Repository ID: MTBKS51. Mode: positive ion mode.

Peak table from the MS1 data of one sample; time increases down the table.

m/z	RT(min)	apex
499.494	15.81	9.0e1
790.541	15.81	8.7e1
542.552	15.81	6.5e1
426.391	15.81	6.4e1
442.423	15.81	6.2e1
419.320	15.81	5.3e1
469.343	15.81	5.0e1
406.334	15.81	4.4e1
432.344	15.81	3.7e1
547.488	15.82	1.5e2
497.480	15.82	1.3e2
423.351	15.82	1.1e2
467.424	15.82	1.1e2
477.407	15.82	9.5e1
613.524	15.82	9.0e1
806.511	15.82	7.3e1
677.659	15.82	6.5e1
397.336	15.82	5.9e1
393.313	15.82	4.2e1
730.688	15.82	4.0e1
713.621	15.82	3.7e1
603.548	15.83	1.3e2
624.622	15.83	1.3e2
516.438	15.83	1.2e2
465.408	15.83	1.0e2
474.398	15.83	6.8e1
513.406	15.83	6.3e1
845.462	15.83	5.3e1
678.241	15.83	5.0e1
673.628	15.83	4.6e1
807.530	15.83	4.3e1
465.399	15.84	1.2e2
485.376	15.84	9.2e1
486.389	15.84	8.0e1
410.920	15.84	7.9e1
408.354	15.84	7.8e1
456.451	15.84	7.0e1
434.360	15.84	6.2e1
671.590	15.84	5.6e1
414.397	15.84	4.4e1
